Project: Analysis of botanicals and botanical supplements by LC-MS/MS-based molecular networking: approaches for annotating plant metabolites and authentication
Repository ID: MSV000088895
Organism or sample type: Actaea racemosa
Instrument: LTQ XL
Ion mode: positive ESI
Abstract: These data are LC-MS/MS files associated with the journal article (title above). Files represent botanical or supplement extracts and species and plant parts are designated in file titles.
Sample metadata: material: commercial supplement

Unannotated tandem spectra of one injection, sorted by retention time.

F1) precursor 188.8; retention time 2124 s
84.8|701 114.7|841 116.9|494 132.1|660 139.1|388 142.9|9999 144.8|4445 146.0|652 147.1|1276 155.3|503 155.9|1411 156.9|7431 159.7|411 160.9|2593 168.4|314 170.3|901 171.0|889 172.2|1260 174.9|674 176.9|1238 179.1|301 188.9|2298

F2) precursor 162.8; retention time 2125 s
83.9|307 84.8|1561 102.0|317 104.9|2191 106.0|2605 107.0|785 115.5|557 119.9|1435 121.0|1964 129.0|461 129.9|9999 130.9|9398 131.9|4523 132.9|1996 135.0|1091 144.0|563 145.0|1202 146.5|875 147.8|541 148.9|615 150.8|431 163.0|607

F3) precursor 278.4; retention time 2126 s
148.9|1416 181.1|1595 191.3|2080 198.1|1137 199.4|2167 200.9|7162 204.5|1405 209.1|4062 216.0|1521 216.9|1378 218.2|3361 218.9|3144 220.4|1966 221.2|1374 222.0|2229 231.0|1376 232.1|1201 233.1|9999 234.1|1693 236.2|4357 237.2|3298 242.0|1333 245.8|5898 247.2|3881 247.9|4033 249.7|1243 251.1|4135 255.1|2656 256.4|5717 257.2|7660 260.2|2563 261.2|6752 262.1|1345 265.5|1831 269.0|2186 270.2|2118

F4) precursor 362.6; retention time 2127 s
214.9|4707 218.9|928 224.8|1278 228.6|2702 232.9|1922 234.2|1487 239.2|854 243.0|1637 244.2|878 261.0|4135 274.9|1217 283.2|1520 299.2|2003 305.1|5908 316.1|1611 317.0|6201 320.3|2082 321.4|1848 330.5|2697 332.5|1843 333.2|1069 334.8|3132 335.5|1245 339.7|1737 341.0|2400 342.2|9999 343.2|2095 344.7|2053 345.4|4707 346.4|1708 347.6|1566 348.9|1144 351.0|1322 353.1|3928 361.0|1835 362.5|3159

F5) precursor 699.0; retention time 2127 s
311.4|1289 377.3|3527 443.5|711 445.0|1075 446.4|1302 462.1|721 463.6|676 497.7|9999 498.6|3386 509.4|896 527.1|1017 533.7|8896 534.6|4323 555.3|695 568.8|1817 569.4|2495 570.9|1125 598.1|679 604.3|739 637.8|886 641.7|1384 652.5|713 653.4|2905 654.4|2590 666.5|1760 667.7|1356 668.7|802 669.9|2289 676.4|1058 680.8|1394 681.7|1634 682.9|1828 685.1|1153 689.8|3960 692.0|1156 694.0|1224

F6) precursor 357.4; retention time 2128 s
197.2|2027 209.1|3432 215.1|2280 223.5|4267 230.1|1857 241.3|2949 247.3|1529 269.0|5336 281.1|4155 283.2|3327 296.3|1835 297.1|2101 306.1|1712 311.2|3630 312.3|2361 313.2|2215 314.3|1704 322.1|3720 323.3|5717 325.1|9999 327.1|3364 329.4|3772 333.6|2676 334.4|2527 337.3|5351 338.6|2136 339.4|2469 342.9|1780 343.7|1555 346.9|3303 347.7|5585 348.5|7514 351.4|7201 352.4|1919 355.1|1538 357.1|2110

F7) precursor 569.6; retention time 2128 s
214.8|724 286.5|719 368.4|1180 439.1|5961 440.3|958 445.3|1153 446.4|997 449.0|801 453.2|869 455.3|810 483.7|1426 487.8|793 489.4|9999 490.4|2605 494.9|1004 498.3|851 501.7|1052 523.0|1567 524.4|1368 525.4|1306 531.1|764 537.4|1417 538.2|989 539.6|1339 540.5|732 545.6|903 546.3|2355 547.4|1528 550.8|1699 552.8|2154 554.0|1894 558.3|1225 559.9|1186 561.0|3462 561.9|1643 569.4|7299

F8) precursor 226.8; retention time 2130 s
85.0|1124 107.1|962 109.0|2147 141.1|1395 157.2|1742 163.6|898 166.9|2109 169.0|1107 170.0|1900 171.0|879 180.2|2739 181.0|6884 182.0|2544 183.1|2442 184.1|1067 185.0|4528 190.2|1036 191.2|1522 194.0|6323 194.9|9999 196.7|3925 199.1|2001 202.8|2071 203.7|1017 205.1|3225 206.0|3691 206.8|978 208.1|4650 209.1|8031 210.4|2868 211.3|4292 212.3|3545 213.8|1444 214.4|1813 217.2|970 219.7|989

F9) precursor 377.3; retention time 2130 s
133.1|763 146.2|550 193.0|584 205.2|753 206.1|3969 215.0|2561 215.8|484 243.1|427 250.4|2409 251.2|2333 251.8|512 258.3|844 259.2|922 289.2|407 295.3|901 296.5|466 297.2|2120 299.3|409 311.3|475 313.2|472 319.1|698 327.4|554 331.1|567 341.4|632 345.2|607 348.4|488 355.2|509 357.3|679 359.2|1399 360.8|1049 361.7|414 367.3|989 369.3|9999 370.2|2849 375.2|598 377.4|902

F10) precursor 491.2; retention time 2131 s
341.5|3142 342.4|3027 346.5|1605 349.0|2666 360.8|2795 365.2|1905 369.5|1949 377.8|2038 393.9|1759 416.4|2341 417.3|1863 423.0|3801 433.3|2827 441.1|2250 442.3|2282 445.2|9999 446.2|2619 447.4|1760 458.8|2095 460.3|2907 462.7|5634 467.4|5961 468.0|6586 469.0|5810 469.8|7319 472.0|2193 472.6|3200 473.4|6039 475.1|3418 476.7|3908 477.9|3864 481.1|7265 482.9|5956 483.9|4228 485.7|1763 491.3|4948

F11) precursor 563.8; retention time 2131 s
293.3|2739 295.3|1714 307.3|1365 402.5|2046 407.6|2014 410.1|1556 433.0|2026 433.7|1656 434.8|2149 463.7|1589 477.9|2223 478.6|1363 495.0|2301 498.6|1695 503.5|1496 505.5|1377 513.2|2043 517.2|4240 518.3|2986 519.6|3520 520.3|1982 521.3|1599 531.4|9999 532.4|1704 533.3|2101 534.6|1556 536.5|2157 540.2|6176 542.6|5771 545.2|2685 547.3|3296 548.7|6010 552.8|1637 554.2|8295 555.2|3916 556.3|1700

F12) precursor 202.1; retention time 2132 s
131.1|336 144.6|337 156.1|928 158.0|360 159.0|715 160.9|2462 169.9|9999 173.2|524 184.0|1069 185.4|2810 187.7|1020 188.6|312 193.0|630

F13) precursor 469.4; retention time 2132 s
170.9|1056 323.3|691 329.2|9999 333.2|351 337.0|309 338.9|1252 351.2|477 377.2|334 384.9|382 385.6|387 390.3|479 395.3|1384 397.4|569 400.8|406 408.7|346 411.3|649 412.0|500 422.5|388 423.3|2746 426.6|661 435.9|524 437.0|635 437.7|1256 439.3|450 440.5|947 445.8|657 447.3|336 451.2|1133 452.7|452 454.0|923 455.0|319 459.2|680 460.1|417 460.7|1202 462.1|799 469.2|675

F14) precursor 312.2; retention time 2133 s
155.0|1427 211.4|1786 215.0|1383 220.7|1468 222.0|2066 231.1|1808 239.0|2719 251.0|1553 253.3|1618 256.6|1877 265.1|4670 266.0|9999 267.2|3818 268.0|1232 269.1|7294 270.8|1216 279.3|2187 280.2|3415 281.2|2707 282.2|2218 284.0|1335 287.6|1213 289.2|4362 290.2|1676 291.4|3200 292.2|2522 293.4|3579 294.1|1378 295.0|2290 296.1|1529 296.8|1539 298.8|2607 299.8|4465 300.8|4589 303.0|1913 303.9|1681

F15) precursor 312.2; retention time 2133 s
163.2|998 183.0|2300 199.6|1623 220.8|1473 225.1|2027 227.1|2175 228.2|964 237.2|963 239.1|1378 252.1|1642 253.1|1097 256.3|1156 265.2|1534 266.2|5151 267.2|2756 268.0|1977 269.1|3750 271.1|1070 272.1|1442 275.4|1063 279.2|3105 280.2|4914 283.1|2793 284.2|2336 289.3|4628 291.1|6147 292.1|2374 293.7|5253 295.3|3711 296.4|1647 297.9|1312 300.0|9999 302.5|1897 303.7|4240 308.6|2861 309.5|856

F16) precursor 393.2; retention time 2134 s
225.2|428 269.2|1257 311.2|1527 313.2|9999 314.3|839 329.5|389 330.8|1120 333.2|303 335.3|397 352.2|374 361.2|515 364.4|419 370.1|342 375.4|398 383.1|477 384.6|344 393.3|1025

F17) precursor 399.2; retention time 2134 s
255.1|1231 257.3|1992 287.0|1198 295.2|9999 296.4|8998 307.3|1721 313.3|1267 321.4|1504 323.3|5751 325.5|1129 331.0|1651 335.2|2186 341.1|3137 342.7|1184 353.3|3183 355.2|4467 356.3|1863 363.3|1211 365.0|1095 366.1|1507 367.2|6684 371.1|5434 376.3|2286 377.2|1378 377.9|7621 378.9|2278 380.4|3725 381.3|4038 382.9|2925 384.0|2780 384.9|2627 386.3|1108 386.9|1289 389.2|1933 390.2|4746 399.4|6518

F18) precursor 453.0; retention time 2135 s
319.0|350 323.3|9999 324.4|357 340.9|400 375.2|1968 377.3|1161 379.2|1058 392.8|439 393.5|781 395.4|555 406.9|336 407.6|481 409.3|2876 434.0|317 435.4|407 437.1|416 438.1|404 443.2|745 444.0|384 453.2|3303

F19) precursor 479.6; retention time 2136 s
215.0|714 345.0|1133 348.8|9999 349.6|964 366.9|1001 379.7|1240 399.2|2019 401.9|1112 405.5|1113 410.9|1682 415.0|888 419.0|1065 421.5|1106 423.3|748 427.1|866 429.1|751 433.0|2820 434.2|1004 435.4|1030 437.4|1128 438.2|876 441.6|847 447.1|2776 447.7|1673 448.8|1330 449.5|1855 456.2|6899 457.6|807 458.4|998 461.4|1276 463.6|1278 464.9|1395 469.5|2370 470.4|3972 472.7|2759 479.4|3059

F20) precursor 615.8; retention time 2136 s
176.9|347 179.0|9472 179.9|667 195.0|1888 262.9|716 279.1|2514 280.3|428 363.3|5624 364.2|1396 431.3|398 447.3|384 495.5|397 502.1|309 513.4|436 531.6|9999 532.5|3635 533.5|346 541.4|400 555.1|824 556.7|496 557.9|421 559.2|351 564.1|536 569.2|998 583.5|729 584.4|618 585.7|587 587.6|344 592.8|318 594.4|502 599.7|774 600.8|612 602.0|466 605.7|427 606.5|445 615.7|1921

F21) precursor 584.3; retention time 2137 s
236.6|798 283.2|730 311.5|1011 415.1|660 453.3|9999 454.5|3447 455.3|6567 469.6|705 471.9|994 472.6|716 503.4|2135 510.5|1365 511.2|2883 516.9|3071 519.9|637 523.2|813 529.2|1941 539.3|1111 541.3|669 543.2|962 551.0|818 551.7|1215 552.6|1002 553.2|1148 554.7|1877 558.5|1018 560.3|1614 561.4|2073 562.0|1096 563.1|635 565.2|1377 566.0|1012 574.4|1197 575.4|1919 577.3|979 584.5|657

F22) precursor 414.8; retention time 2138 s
196.1|1723 282.5|3806 283.7|978 285.1|2802 286.6|3239 295.2|7699 296.1|1417 301.9|1427 302.8|2334 323.2|9999 327.2|1284 341.1|1391 346.6|984 351.0|995 358.7|1492 364.4|948 368.0|3230 369.2|6083 370.7|1804 371.5|3496 377.9|1467 382.2|4179 383.1|1745 384.4|1697 387.5|966 388.5|1214 392.3|1257 393.1|1117 398.9|1684 399.7|970 401.0|1648 403.2|1905 404.8|3840 405.6|8847 406.4|3183 414.4|2793

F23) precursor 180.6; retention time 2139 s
80.0|523 82.0|338 90.8|343 94.9|467 108.9|497 110.0|605 112.9|316 120.1|658 122.1|982 123.0|8163 134.1|1243 135.0|3635 135.8|763 137.0|3667 138.0|551 139.0|9999 147.3|668 148.0|4816 148.8|1886 150.2|2427 150.9|7563 153.0|854 156.0|1550 158.2|1117 159.4|1383 160.1|1572 160.7|620 162.0|4196 163.0|3828 166.0|1417 166.9|1964 168.7|328 170.8|565 172.0|621 173.1|1289 175.0|329

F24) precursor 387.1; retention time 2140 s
254.2|5561 255.3|1116 256.9|1572 258.1|2295 259.2|614 266.9|770 285.0|1010 294.0|635 295.3|9999 301.7|1068 306.0|608 313.0|1396 314.2|576 314.9|637 319.0|4711 325.3|654 327.2|765 330.9|653 341.3|4572 345.3|2746 346.2|1548 349.7|688 351.1|518 353.9|727 354.5|1595 355.2|5292 356.3|1152 361.3|587 363.4|818 367.1|826 369.2|909 370.4|726 375.6|790 377.4|2722 378.3|798 379.2|892

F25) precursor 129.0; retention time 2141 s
70.9|625 84.8|307 87.8|409 96.9|9999 100.8|2199 108.9|8378 115.0|987 127.0|1797 128.9|363

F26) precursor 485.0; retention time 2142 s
309.5|2756 325.2|2384 341.6|5468 342.5|4094 343.4|2517 355.1|3449 357.8|2629 393.3|2429 399.1|2971 417.1|3813 425.2|5893 426.2|5219 439.1|9296 439.9|3530 443.1|2610 447.3|2396 449.4|2817 452.3|5795 453.2|5746 454.4|5414 455.7|7363 461.3|6518 462.3|4687 463.2|2937 465.0|2844 466.5|8910 467.7|6967 469.0|8861 469.9|9047 471.7|2416 473.9|3195 475.5|5761 476.4|9999 478.8|3276 482.9|3027 484.8|6293

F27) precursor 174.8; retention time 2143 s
59.9|1606 84.8|3149 88.2|301 98.9|878 111.9|842 115.0|410 116.0|2220 116.9|2304 119.2|604 127.9|2345 128.8|6806 129.9|5717 130.9|822 132.7|1662 133.9|340 140.8|774 141.9|5859 142.9|9999 144.5|774 146.0|1578 147.0|1621 154.7|435 155.8|666 157.1|4541 158.0|3269 160.1|568 161.2|1074 163.0|790 167.9|521 174.8|457

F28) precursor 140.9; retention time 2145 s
96.9|5253 98.9|2632 99.8|428 108.9|9999 112.9|444 123.1|659 126.9|3213

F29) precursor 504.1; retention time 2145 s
281.0|1777 331.2|1575 332.1|866 346.4|1243 358.6|962 367.1|1354 373.3|1323 374.1|1236 401.1|807 423.3|1202 436.0|1429 443.3|981 445.2|1020 458.0|1776 461.9|2412 465.2|1778 466.3|1075 468.0|1288 471.3|9999 472.5|3213 473.6|3005 474.7|990 480.1|4025 480.9|1610 481.7|906 482.6|1432 483.3|1492 484.1|837 485.2|1454 486.5|967 487.8|1705 488.7|5502 491.9|1943 494.0|2373 495.0|4106 496.4|3003

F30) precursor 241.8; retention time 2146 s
109.2|458 129.0|422 159.3|527 160.1|345 170.9|748 172.1|511 180.9|1365 181.8|508 182.5|633 184.7|399 192.2|747 195.0|2649 196.0|903 198.2|1170 199.1|441 200.0|608 205.4|671 207.7|422 208.9|9999 210.0|2390 211.3|1205 213.0|570 214.1|904 218.2|398 219.3|827 220.9|2873 221.7|583 223.2|4948 224.1|1869 225.3|1442 226.2|1038 228.0|796 233.7|2055 237.4|434 238.8|350 241.6|765

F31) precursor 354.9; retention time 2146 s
197.1|990 209.0|372 245.3|503 253.1|1012 263.2|412 267.1|9999 268.9|401 280.0|532 281.0|724 283.2|680 285.0|944 286.8|735 293.9|568 295.2|5043 296.2|575 297.3|403 308.4|588 309.2|964 311.0|1307 312.9|861 318.2|349 319.0|405 321.8|400 323.2|1752 325.3|395 326.8|1191 332.4|473 333.9|560 334.8|530 336.6|748 337.3|1074 338.2|992 339.2|964 344.2|352 345.6|1443 354.8|1081

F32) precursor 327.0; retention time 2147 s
196.9|714 215.0|1775 221.0|1194 229.3|751 230.1|856 233.5|721 234.2|663 241.2|756 254.6|1507 258.2|1388 267.0|1340 269.2|1258 280.0|2859 281.0|7118 282.1|1152 283.0|1908 284.8|1838 285.8|679 291.3|895 294.1|3584 295.3|9999 297.1|2008 299.0|1202 303.5|942 305.2|788 306.3|1509 308.1|1011 309.0|3823 310.1|1760 311.1|3230 311.7|813 312.8|936 315.7|1074 317.7|1510 319.4|823 327.1|1448

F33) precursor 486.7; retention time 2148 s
219.8|1504 319.1|1310 331.0|1058 351.0|1178 357.2|1437 360.4|1045 367.4|2069 382.7|1686 418.9|1359 426.2|1185 427.3|1501 436.5|1352 440.0|2436 441.0|2866 442.0|1720 445.1|1413 446.3|1111 447.0|975 448.6|1727 450.2|1507 451.1|1257 454.3|1722 455.5|7231 456.4|1040 458.7|1074 463.4|9999 464.5|1599 465.6|1992 466.5|2114 468.2|4506 469.0|2405 470.2|2324 471.5|1540 472.1|1020 475.2|1153 476.9|3935

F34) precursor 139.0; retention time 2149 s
92.8|627 95.0|902 106.0|1496 106.9|4277 110.9|1143 120.9|9999 122.6|523 131.8|683 136.2|324 139.0|1754

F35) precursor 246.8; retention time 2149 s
157.1|561 187.1|482 201.0|6904 205.0|390 214.9|9999 218.2|576 218.9|1025 228.0|1323 229.1|1120 232.6|1005 237.7|608 245.0|393

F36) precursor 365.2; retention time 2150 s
185.0|3925 203.0|7289 210.0|629 217.0|676 222.9|4841 224.0|1914 236.9|665 238.1|1117 239.9|669 240.8|1661 251.5|730 254.3|651 262.2|3105 266.2|674 277.1|853 279.1|1157 301.3|1015 305.2|2400 307.2|6186 319.0|1575 321.2|649 323.2|2480 324.3|3310 333.0|4116 335.0|2029 336.1|1418 336.8|695 341.7|1167 344.4|1163 346.0|843 347.3|2408 352.3|1090 354.5|833 356.3|1243 358.7|965 365.2|9999

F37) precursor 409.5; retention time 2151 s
151.1|1355 244.4|1528 279.2|1330 280.1|1632 295.5|1267 321.1|1960 341.3|2135 342.2|1545 349.2|1953 351.2|4008 360.0|3596 362.7|2151 363.6|3733 365.3|1744 366.2|1514 367.2|1976 372.2|2101 373.1|1883 377.0|6464 378.5|2412 379.2|1682 380.9|2763 386.3|9999 387.7|1229 389.1|4152 390.9|2068 392.1|4912 393.0|4257 394.1|4760 395.1|2093 397.2|2837 398.9|1444 399.9|1310 400.8|1614 404.6|1827 409.2|4304

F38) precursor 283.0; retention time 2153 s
125.3|1212 134.1|2116 162.2|3291 163.0|1283 178.9|1119 183.0|1272 193.0|1838 195.0|1383 199.3|1390 201.2|1435 209.1|1334 210.5|3091 214.4|1260 225.2|1565 227.0|1653 236.0|1686 237.1|8998 239.1|1991 240.0|2013 241.1|3318 242.1|2119 247.3|1191 250.3|9052 251.1|9999 252.1|1969 253.3|2180 254.0|1935 255.3|2106 264.2|2326 265.1|4431 266.0|1094 266.8|1658 268.3|1244 272.9|1407 274.7|1581 283.3|3242

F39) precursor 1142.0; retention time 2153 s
811.8|3200 820.5|2055 870.1|1041 914.2|3869 931.7|1911 970.6|2340 978.4|987 990.0|3759 1010.9|1472 1012.0|3803 1017.2|5405 1028.1|3174 1038.9|3220 1050.1|4602 1056.5|3823 1057.4|2512 1064.1|680 1068.0|4233 1069.2|3606 1074.6|2976 1080.7|8896 1084.3|2915 1094.3|8520 1095.6|4887 1098.6|680 1102.7|1388 1106.2|1044 1108.2|9999 1109.5|6699 1113.7|7612 1115.7|2463 1121.8|2981 1124.5|3640 1126.9|3213 1130.5|9286 1132.5|2422

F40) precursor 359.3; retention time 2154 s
195.0|661 213.0|1811 226.2|9052 229.1|1260 248.1|795 268.5|1028 275.1|1267 295.2|1250 299.0|2080 301.1|1511 306.6|1158 309.0|1893 313.1|3227 314.1|649 314.9|1719 321.2|962 324.1|726 327.2|9999 328.4|1418 330.8|761 335.3|2160 337.0|1538 338.8|2448 341.2|2156 342.1|3418 343.0|704 344.2|3759 345.1|7558 346.0|956 348.3|1932 349.3|1936 350.6|4113 351.8|965 353.6|940 355.6|767 356.8|1152
